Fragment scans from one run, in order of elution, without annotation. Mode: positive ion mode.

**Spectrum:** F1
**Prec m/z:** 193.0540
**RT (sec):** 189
MZ  abundance
66.0221  9
68.0198  6
107.0488  100
109.1090  18
109.9473  6
121.9772  10
135.0448  93
136.1108  6
145.0777  6
167.0614  8
//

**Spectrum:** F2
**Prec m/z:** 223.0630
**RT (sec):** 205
MZ  abundance
55.9518  8
93.9728  19
96.9433  12
97.9720  100
122.9579  11
137.9645  20
137.9705  13
138.9975  9
141.9347  11
141.9657  11
//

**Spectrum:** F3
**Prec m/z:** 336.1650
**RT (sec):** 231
MZ  abundance
124.0884  100
185.9668  33
189.1110  39
198.0915  43
230.1407  61
250.0303  33
254.1471  33
278.1409  38
289.1554  48
296.1753  42
//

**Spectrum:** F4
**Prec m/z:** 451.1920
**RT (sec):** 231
MZ  abundance
110.9824  31
130.0321  57
130.0394  30
174.0273  28
181.0440  28
213.8680  100
236.1521  84
251.8649  40
387.0541  45
442.7300  31
//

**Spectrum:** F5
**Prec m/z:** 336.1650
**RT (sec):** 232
MZ  abundance
107.0623  100
124.0843  47
148.0929  75
164.0245  43
193.9375  41
209.0500  38
213.1109  53
230.1421  100
231.1454  62
295.1840  57
//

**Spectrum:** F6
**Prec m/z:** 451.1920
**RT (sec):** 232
MZ  abundance
140.0690  40
205.8826  84
264.0044  44
300.9877  58
322.8117  58
324.8781  51
329.8296  49
333.8152  49
382.9428  69
393.2098  100
//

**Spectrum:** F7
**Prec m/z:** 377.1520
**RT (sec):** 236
MZ  abundance
132.9876  32
157.0100  30
197.0416  30
227.9740  50
246.9930  30
247.8893  32
248.9899  33
276.0802  53
277.1369  32
294.8309  100
//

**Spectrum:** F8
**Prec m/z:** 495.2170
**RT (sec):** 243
MZ  abundance
139.9138  17
318.7643  23
329.0633  19
334.9162  65
348.3636  32
366.9232  23
419.1291  19
437.2207  32
437.2393  100
451.1011  37
//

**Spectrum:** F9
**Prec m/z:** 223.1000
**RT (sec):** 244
MZ  abundance
92.9707  15
94.9913  10
97.9484  16
97.9689  100
97.9745  40
122.9874  11
137.9581  12
137.9647  20
140.9561  16
163.1190  10
//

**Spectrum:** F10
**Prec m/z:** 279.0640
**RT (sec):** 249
MZ  abundance
201.0477  100
202.0547  10
//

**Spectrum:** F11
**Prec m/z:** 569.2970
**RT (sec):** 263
MZ  abundance
286.9781  100
353.0263  38
364.3689  34
389.0417  31
436.9214  36
442.4754  29
457.2263  29
472.1952  29
528.9509  34
561.7077  38
//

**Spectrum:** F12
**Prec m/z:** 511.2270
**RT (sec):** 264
MZ  abundance
239.0732  30
280.1422  40
311.0079  19
352.9673  20
382.0456  19
409.0207  100
413.0020  20
419.9638  26
432.1989  31
469.9536  29
//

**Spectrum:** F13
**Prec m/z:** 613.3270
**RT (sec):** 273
MZ  abundance
329.9922  88
340.9034  42
396.0773  42
417.0651  56
438.9876  46
442.4622  44
456.7665  53
547.0321  100
555.0402  42
//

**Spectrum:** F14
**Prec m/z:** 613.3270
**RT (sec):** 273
MZ  abundance
291.0003  4
315.1187  4
344.8992  5
397.4207  5
457.1709  6
500.2978  6
526.9572  13
598.8316  5
604.0637  4
613.3351  100
//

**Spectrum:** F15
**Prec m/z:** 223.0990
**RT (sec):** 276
MZ  abundance
56.9437  9
93.9734  12
96.9361  20
96.9753  10
97.9711  100
100.9371  14
137.9500  9
137.9654  33
141.9637  14
183.0358  14
//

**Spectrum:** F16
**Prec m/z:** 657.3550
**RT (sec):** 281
MZ  abundance
312.9717  45
378.0190  50
448.8445  45
525.7275  100
525.7559  47
575.0835  47
576.8970  45
576.9576  52
580.2121  47
//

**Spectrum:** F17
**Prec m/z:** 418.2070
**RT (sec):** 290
MZ  abundance
135.0793  100
135.0908  34
140.0697  56
209.1191  51
220.0459  68
247.0281  34
317.9233  37
326.9462  41
335.9312  39
376.2182  60
//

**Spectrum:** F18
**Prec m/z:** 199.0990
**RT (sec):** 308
MZ  abundance
72.9396  33
72.9917  26
89.9431  6
96.9735  15
116.9788  100
117.9331  23
117.9410  7
122.9523  6
127.0544  7
191.0980  9
//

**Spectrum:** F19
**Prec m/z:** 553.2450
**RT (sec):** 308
MZ  abundance
308.9215  82
338.9645  67
384.9428  67
395.3690  67
395.9247  74
421.0081  82
466.8942  85
501.7502  100
535.2640  100
//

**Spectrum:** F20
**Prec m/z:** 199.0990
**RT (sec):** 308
MZ  abundance
72.9352  16
72.9857  36
74.0986  9
96.9610  28
96.9677  31
112.9605  18
116.9314  18
116.9777  100
117.9360  34
117.9442  11
//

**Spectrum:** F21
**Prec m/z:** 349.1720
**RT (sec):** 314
MZ  abundance
207.1446  88
218.0170  30
261.1968  52
265.1046  35
267.1335  51
288.1071  38
293.1420  36
331.1861  58
332.2019  32
338.8100  100
//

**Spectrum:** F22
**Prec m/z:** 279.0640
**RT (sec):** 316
MZ  abundance
201.0457  100
202.0517  12
//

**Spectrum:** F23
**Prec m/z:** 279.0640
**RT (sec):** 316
MZ  abundance
201.0468  100
202.0518  12
//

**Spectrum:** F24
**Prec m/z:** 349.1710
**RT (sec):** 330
MZ  abundance
147.1120  62
151.0414  56
161.0234  100
179.1065  46
218.9769  47
235.1349  96
263.1240  96
263.1557  68
291.1633  91
331.1844  93
//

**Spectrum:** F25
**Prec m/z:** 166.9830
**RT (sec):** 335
MZ  abundance
84.9582  100
84.9638  59
110.0725  9
//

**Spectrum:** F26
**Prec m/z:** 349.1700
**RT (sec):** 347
MZ  abundance
90.9770  40
173.9400  35
188.9472  38
189.0461  50
226.0798  35
270.8897  35
271.1570  44
282.1647  38
291.1619  100
292.1759  50
//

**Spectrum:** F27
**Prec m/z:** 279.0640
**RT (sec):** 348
MZ  abundance
201.0465  100
202.0507  12
//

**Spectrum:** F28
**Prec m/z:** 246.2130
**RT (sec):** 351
MZ  abundance
57.0724  9
70.0655  21
88.0768  100
102.0920  43
102.0994  18
106.0846  42
106.0921  26
124.0842  10
184.2079  8
228.2334  81
//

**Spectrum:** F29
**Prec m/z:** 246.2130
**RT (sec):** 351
MZ  abundance
70.0641  29
70.0692  13
88.0761  82
88.0836  34
102.0913  55
106.0858  67
124.0884  22
228.2321  100
228.2433  34
229.2395  14
//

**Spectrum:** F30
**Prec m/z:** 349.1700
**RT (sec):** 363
MZ  abundance
69.9104  33
171.1186  33
196.0783  66
227.0833  53
235.1108  53
267.0908  33
267.1379  100
271.1036  26
303.1597  36
331.2010  75
//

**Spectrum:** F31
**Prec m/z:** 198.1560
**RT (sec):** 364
MZ  abundance
72.9895  14
72.9939  13
89.9379  13
91.0521  7
113.0205  10
116.9796  100
116.9885  14
130.0096  10
141.0709  15
167.0762  7
//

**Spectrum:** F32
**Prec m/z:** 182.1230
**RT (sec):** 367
MZ  abundance
56.9420  9
79.0497  10
79.0584  10
97.0674  8
97.9691  42
97.9785  7
114.0913  100
114.1009  16
115.0941  11
115.1007  7
//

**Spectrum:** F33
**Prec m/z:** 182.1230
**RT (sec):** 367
MZ  abundance
77.0359  13
96.0785  17
97.9678  27
97.9733  24
98.9571  10
100.9334  13
100.9534  13
100.9589  11
114.0919  100
115.0984  11
//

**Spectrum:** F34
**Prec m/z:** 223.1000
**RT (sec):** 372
MZ  abundance
96.9372  12
96.9707  10
97.9692  100
100.9362  15
113.9425  11
129.0708  8
137.9643  24
140.9604  11
141.9330  11
149.0965  9
//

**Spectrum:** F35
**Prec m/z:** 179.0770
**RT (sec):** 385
MZ  abundance
55.9376  6
56.9674  8
92.0628  6
93.9800  11
95.0351  9
96.9447  20
96.9630  100
121.0675  6
136.0216  6
136.0292  7
//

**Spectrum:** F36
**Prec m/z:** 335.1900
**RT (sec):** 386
MZ  abundance
62.9878  53
109.0416  27
110.9877  52
180.0238  32
184.8595  39
196.1783  27
209.9987  27
262.1438  36
317.2067  100
335.1888  31
//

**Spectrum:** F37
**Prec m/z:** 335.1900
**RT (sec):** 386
MZ  abundance
150.1379  53
153.0457  79
168.9715  71
175.0734  74
175.0852  63
207.8383  66
215.1003  47
221.1175  100
295.1157  50
317.2003  50
//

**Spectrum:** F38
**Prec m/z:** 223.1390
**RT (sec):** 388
MZ  abundance
93.9749  6
95.0575  11
96.9360  6
96.9746  11
97.9484  7
97.9702  100
137.9582  7
140.9622  7
141.9369  6
207.1014  9
//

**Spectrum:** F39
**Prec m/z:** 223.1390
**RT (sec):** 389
MZ  abundance
56.9485  14
93.9724  7
96.9351  22
97.9704  100
97.9773  43
100.9389  7
122.9477  8
137.9690  10
141.9366  10
163.1532  7
//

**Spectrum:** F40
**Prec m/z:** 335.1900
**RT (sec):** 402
MZ  abundance
112.0832  55
132.9913  42
137.0596  52
180.0732  62
194.0499  43
253.1063  100
275.1550  40
277.1537  45
277.1805  45
318.2204  85
//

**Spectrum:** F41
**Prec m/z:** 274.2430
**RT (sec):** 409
MZ  abundance
88.0652  41
88.0748  100
102.0975  32
106.0905  57
130.9813  30
137.9647  39
151.0109  55
156.0998  35
202.0551  30
256.2610  49
//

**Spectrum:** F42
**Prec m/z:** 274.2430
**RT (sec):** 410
MZ  abundance
71.0854  21
88.0731  65
88.0857  100
102.0909  38
106.0876  88
175.9252  24
189.0789  22
233.2007  55
256.2653  54
256.2751  27
//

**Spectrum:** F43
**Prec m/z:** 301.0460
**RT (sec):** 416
MZ  abundance
131.0476  7
142.0734  10
144.9103  7
216.0643  8
233.0458  9
236.1136  7
240.2309  100
241.2365  18
245.0708  7
256.1057  14
//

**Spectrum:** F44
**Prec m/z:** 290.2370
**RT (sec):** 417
MZ  abundance
88.0726  14
88.0791  15
118.0863  20
118.0952  4
129.0754  9
229.2523  7
242.2471  100
242.2559  45
243.2508  12
//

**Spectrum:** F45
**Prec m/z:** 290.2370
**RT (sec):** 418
MZ  abundance
88.0741  6
118.0854  6
242.2484  100
243.2453  10
243.2599  4
//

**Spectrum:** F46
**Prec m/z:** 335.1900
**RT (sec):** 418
MZ  abundance
122.9634  40
134.9483  32
199.0312  41
253.8795  43
254.1143  37
273.2319  37
317.1180  38
317.2043  100
318.2104  55
335.1933  43
//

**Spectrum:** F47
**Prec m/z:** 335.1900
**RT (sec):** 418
MZ  abundance
123.0411  35
170.0535  40
193.0787  31
207.1073  52
213.8737  40
253.1156  58
263.1609  32
277.1754  100
317.2104  93
318.2131  50
//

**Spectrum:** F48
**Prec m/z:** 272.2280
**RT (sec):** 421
MZ  abundance
70.0666  4
86.0598  21
100.0762  36
118.0911  18
212.2357  4
254.2352  19
254.2485  100
255.2513  22
//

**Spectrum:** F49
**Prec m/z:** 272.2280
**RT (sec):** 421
MZ  abundance
70.0690  7
72.0828  7
86.0579  11
86.0639  7
100.0744  14
100.0794  15
100.0845  18
118.0892  10
254.2467  100
255.2542  12
//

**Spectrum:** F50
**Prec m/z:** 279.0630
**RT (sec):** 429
MZ  abundance
201.0465  100
202.0535  10
//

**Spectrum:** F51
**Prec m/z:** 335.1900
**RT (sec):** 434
MZ  abundance
109.9720  41
167.0771  48
180.1109  37
207.1005  44
233.1176  55
249.1122  86
253.1139  44
277.1793  66
305.1549  45
317.2159  100
//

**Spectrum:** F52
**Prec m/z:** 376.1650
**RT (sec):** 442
MZ  abundance
91.0547  4
121.0631  9
211.8637  6
215.0908  100
216.0947  14
216.1059  12
247.1345  10
287.0495  4
298.1449  5
335.1274  9
//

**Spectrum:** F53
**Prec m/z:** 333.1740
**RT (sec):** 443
MZ  abundance
96.0874  62
179.1108  62
206.9147  56
211.1112  91
218.1164  68
251.1079  79
252.1471  59
257.0324  68
293.1218  100
315.2000  59
//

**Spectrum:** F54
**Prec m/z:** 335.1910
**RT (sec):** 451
MZ  abundance
84.9581  45
136.1123  43
161.0586  100
163.0714  43
175.1119  39
179.0764  42
214.0342  39
217.8696  57
249.8987  64
277.1740  75
//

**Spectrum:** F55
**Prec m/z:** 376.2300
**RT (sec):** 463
MZ  abundance
135.0566  11
209.1294  47
277.1172  16
292.2033  19
293.1877  34
294.1804  11
302.1847  100
303.1828  15
303.1930  30
334.9899  11
//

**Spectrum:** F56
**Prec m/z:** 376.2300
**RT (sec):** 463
MZ  abundance
209.1291  21
215.0956  8
218.1322  12
275.1744  15
292.1895  8
292.2049  14
293.1877  50
294.1893  20
302.1890  100
303.1929  9
//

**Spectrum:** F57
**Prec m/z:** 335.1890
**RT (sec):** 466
MZ  abundance
177.1125  54
209.1181  66
211.8371  71
221.1142  50
253.1094  100
253.1187  50
277.0183  44
277.1826  42
306.2040  85
317.2065  57
//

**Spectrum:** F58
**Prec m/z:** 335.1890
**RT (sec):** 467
MZ  abundance
167.0430  21
193.0821  37
207.1049  15
228.0730  46
235.1053  27
249.0849  14
253.1026  43
253.1165  100
317.2174  29
318.2203  15
//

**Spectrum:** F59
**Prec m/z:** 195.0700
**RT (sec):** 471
MZ  abundance
72.9372  9
77.0391  30
93.0308  9
93.0363  8
93.0426  21
95.0504  78
96.0553  13
121.0279  100
122.0330  15
149.0632  16
//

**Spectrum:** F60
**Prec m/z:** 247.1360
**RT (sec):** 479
MZ  abundance
95.0905  7
107.0578  27
121.1023  7
124.0850  100
124.0966  32
133.1017  10
148.0845  12
150.9185  7
162.0783  11
207.0403  11
//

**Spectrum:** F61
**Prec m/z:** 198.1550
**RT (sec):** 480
MZ  abundance
69.0348  11
70.0417  6
71.0896  8
81.0237  5
86.0617  100
91.0530  6
97.9776  5
98.0600  9
116.9761  27
144.0384  5
//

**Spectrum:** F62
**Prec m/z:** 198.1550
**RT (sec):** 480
MZ  abundance
69.0385  7
86.0600  100
86.0661  34
116.9777  15
//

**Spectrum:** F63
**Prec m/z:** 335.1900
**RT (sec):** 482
MZ  abundance
171.0079  35
179.0638  34
220.9301  39
247.1013  42
247.9995  35
253.0740  30
253.1140  35
280.0230  33
317.2227  100
318.2055  39
//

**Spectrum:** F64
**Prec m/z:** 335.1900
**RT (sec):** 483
MZ  abundance
165.0219  33
172.8219  34
179.0731  58
203.1241  52
215.1484  36
221.1489  100
235.1326  37
277.1845  85
290.1932  82
295.1246  63
//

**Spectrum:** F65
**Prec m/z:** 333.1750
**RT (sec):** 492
MZ  abundance
108.0689  58
152.9080  29
210.0450  46
211.1026  100
216.8565  29
221.1547  46
246.1239  29
252.1488  30
259.1909  36
275.1577  34
//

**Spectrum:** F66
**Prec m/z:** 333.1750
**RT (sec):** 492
MZ  abundance
130.9236  34
159.0378  34
162.9039  58
204.0708  58
211.1017  100
225.1664  57
233.1230  32
251.1029  55
272.9972  45
273.1432  34
//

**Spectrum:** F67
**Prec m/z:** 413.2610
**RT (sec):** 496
MZ  abundance
152.9868  28
154.0303  32
165.0492  30
170.9955  28
235.1653  27
242.0114  100
285.1452  38
328.8416  41
331.1090  37
371.7156  35
//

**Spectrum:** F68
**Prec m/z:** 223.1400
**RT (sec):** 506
MZ  abundance
55.9492  6
97.9480  10
97.9700  100
100.9320  6
124.8984  11
125.0308  13
125.0566  7
137.9655  25
137.9761  11
142.9058  5
//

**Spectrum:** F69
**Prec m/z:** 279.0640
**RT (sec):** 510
MZ  abundance
201.0472  100
202.0505  10
//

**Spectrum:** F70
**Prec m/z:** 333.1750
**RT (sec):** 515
MZ  abundance
109.0286  38
153.0739  38
176.1448  52
189.1236  61
204.9032  38
205.1726  36
232.8302  100
273.0806  36
293.1284  38
293.1828  36
//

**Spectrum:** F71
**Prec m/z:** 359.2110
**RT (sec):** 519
MZ  abundance
67.0513  75
155.1123  100
157.9798  75
189.0478  75
190.9187  89
203.1177  71
237.1136  75
273.0208  75
299.1442  71
319.2321  93
//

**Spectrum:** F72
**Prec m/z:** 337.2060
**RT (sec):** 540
MZ  abundance
93.0343  46
149.0554  47
207.1035  41
221.1131  32
221.1241  35
249.1496  62
263.1605  100
277.1704  28
277.1826  64
291.1949  56
//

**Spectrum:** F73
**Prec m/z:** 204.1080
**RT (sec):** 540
MZ  abundance
174.0962  14
174.1031  10
188.1080  100
189.1168  63
190.1189  11
//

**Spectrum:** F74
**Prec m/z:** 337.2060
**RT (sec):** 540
MZ  abundance
136.0495  19
149.0596  18
163.0804  26
221.1137  29
235.1333  45
235.1602  18
249.1457  42
263.1611  100
277.1778  29
278.1823  22
//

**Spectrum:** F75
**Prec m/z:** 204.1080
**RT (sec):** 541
MZ  abundance
92.0547  5
107.0586  5
117.0615  5
161.0903  4
174.0905  12
188.1076  100
189.1140  67
//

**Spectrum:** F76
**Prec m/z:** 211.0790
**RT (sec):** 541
MZ  abundance
80.9711  11
80.9777  26
88.9510  4
88.9558  6
88.9614  6
98.9852  100
99.9037  4
116.9740  4
119.0684  5
153.0771  10
//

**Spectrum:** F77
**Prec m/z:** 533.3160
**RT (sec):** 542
MZ  abundance
98.9844  100
155.0481  32
211.1081  37
267.1736  12
//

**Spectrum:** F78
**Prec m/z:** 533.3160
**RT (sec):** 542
MZ  abundance
98.9851  100
155.0474  48
211.1092  26
267.1726  22
//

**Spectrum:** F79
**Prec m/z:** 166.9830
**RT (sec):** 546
MZ  abundance
84.9358  5
84.9596  100
84.9648  54
115.0482  4
127.0503  12
//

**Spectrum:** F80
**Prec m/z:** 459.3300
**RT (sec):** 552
MZ  abundance
201.0310  100
229.9932  97
263.1281  85
264.9567  100
275.1068  65
333.9101  88
337.1081  65
374.0322  65
378.0110  76
418.2909  68
//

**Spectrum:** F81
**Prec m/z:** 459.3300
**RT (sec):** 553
MZ  abundance
163.0757  100
245.0871  71
248.8006  55
265.1744  63
285.7041  63
323.1114  55
329.7514  50
333.1743  58
343.1867  100
374.1247  53
//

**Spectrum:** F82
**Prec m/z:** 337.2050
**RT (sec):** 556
MZ  abundance
123.0481  31
125.0246  29
137.0612  40
207.0994  100
207.1090  23
207.1347  38
235.1293  27
235.1746  24
249.1915  58
277.1795  34
//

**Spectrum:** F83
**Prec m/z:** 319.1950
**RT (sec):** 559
MZ  abundance
62.9772  39
136.9773  100
149.0479  38
159.1004  84
164.8685  36
172.9709  36
217.1872  50
231.2033  38
238.0792  38
273.1465  38
//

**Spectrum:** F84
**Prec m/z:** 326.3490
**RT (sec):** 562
MZ  abundance
111.0837  21
139.1419  26
151.0412  14
181.8703  18
186.2104  19
186.2215  29
187.8577  17
285.1086  100
286.0888  15
286.1165  16
//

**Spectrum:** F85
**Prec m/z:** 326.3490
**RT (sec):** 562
MZ  abundance
167.9814  28
171.0887  51
172.0742  27
186.2196  27
189.0563  100
193.0952  24
195.1078  37
217.8879  24
253.1445  60
279.1432  33
//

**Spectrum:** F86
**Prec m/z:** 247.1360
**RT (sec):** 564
MZ  abundance
80.9997  5
93.0755  7
124.0863  100
124.0926  39
125.0959  10
133.0695  11
135.1177  4
148.0795  4
148.0902  29
173.0403  5
//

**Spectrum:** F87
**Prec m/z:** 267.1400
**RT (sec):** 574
MZ  abundance
80.9713  6
98.9847  100
109.0993  5
110.0675  5
130.0740  15
134.1019  6
136.0661  11
136.9976  7
163.0392  5
185.0430  7
//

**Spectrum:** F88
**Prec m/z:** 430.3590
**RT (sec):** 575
MZ  abundance
208.9677  4
311.2942  100
311.3089  28
312.3001  24
//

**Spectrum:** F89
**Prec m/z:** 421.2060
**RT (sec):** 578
MZ  abundance
146.9798  41
146.9895  94
203.0408  14
203.0521  27
221.0539  29
318.9422  15
321.1449  100
321.1610  20
322.1429  22
322.1532  21
//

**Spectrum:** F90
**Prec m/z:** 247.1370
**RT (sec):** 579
MZ  abundance
93.0735  8
109.0351  7
122.9865  12
124.0864  100
135.0802  6
148.0872  44
160.9552  6
165.0158  7
191.1024  6
202.0736  7
//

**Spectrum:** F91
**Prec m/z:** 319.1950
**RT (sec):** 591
MZ  abundance
95.0499  58
96.9260  100
127.0620  53
167.0940  64
184.8867  64
201.0385  53
201.0476  61
211.0846  56
214.0482  58
281.1510  83
//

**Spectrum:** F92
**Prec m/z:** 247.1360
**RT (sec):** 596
MZ  abundance
91.0561  8
93.0157  5
124.0837  100
124.0915  49
124.0985  38
125.0016  12
127.9967  12
133.0015  8
148.0910  15
161.0455  10
//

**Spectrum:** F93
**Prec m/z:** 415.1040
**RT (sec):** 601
MZ  abundance
131.0417  42
154.1593  22
164.0595  25
185.0017  22
236.1035  26
245.0774  20
289.2141  25
333.8576  24
334.8452  100
372.2005  20
//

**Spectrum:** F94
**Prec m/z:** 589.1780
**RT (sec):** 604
MZ  abundance
199.0818  51
310.9349  36
316.1905  36
390.0288  47
402.7817  76
446.9955  100
464.8383  42
468.0334  44
537.0811  37
572.4089  37
//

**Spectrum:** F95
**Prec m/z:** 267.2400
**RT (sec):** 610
MZ  abundance
81.0699  13
91.0578  7
95.0883  11
98.9850  100
135.0995  7
140.9925  12
170.8739  10
185.0229  9
186.1267  16
227.1946  8
//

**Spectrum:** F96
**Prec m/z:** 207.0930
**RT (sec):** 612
MZ  abundance
83.0616  11
84.9562  41
84.9620  100
124.9631  8
148.0819  5
148.0911  5
//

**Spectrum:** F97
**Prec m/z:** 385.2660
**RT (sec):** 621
MZ  abundance
163.0715  53
164.0779  66
168.0745  82
169.0806  100
190.9927  55
194.9511  58
197.0109  58
273.0745  79
326.2204  55
345.2305  63
//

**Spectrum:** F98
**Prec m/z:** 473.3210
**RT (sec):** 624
MZ  abundance
315.1395  100
390.9595  95
412.1280  80
416.0819  97
//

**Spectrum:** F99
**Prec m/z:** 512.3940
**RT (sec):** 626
MZ  abundance
89.0588  47
133.0794  18
133.0881  100
134.0874  8
164.9749  7
177.1180  25
283.1814  9
327.2020  28
328.2022  9
390.6967  21
//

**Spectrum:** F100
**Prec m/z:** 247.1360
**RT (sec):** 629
MZ  abundance
66.0404  10
102.9529  8
107.0934  4
122.0638  5
124.0896  100
140.0056  6
147.1243  17
149.0969  8
206.1121  6
218.0827  5
//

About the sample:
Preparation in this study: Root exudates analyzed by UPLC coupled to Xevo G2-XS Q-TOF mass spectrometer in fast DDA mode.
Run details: run type: pooled QC
Title: CoverCrop RootExudates LCMS/MS DDA
MassIVE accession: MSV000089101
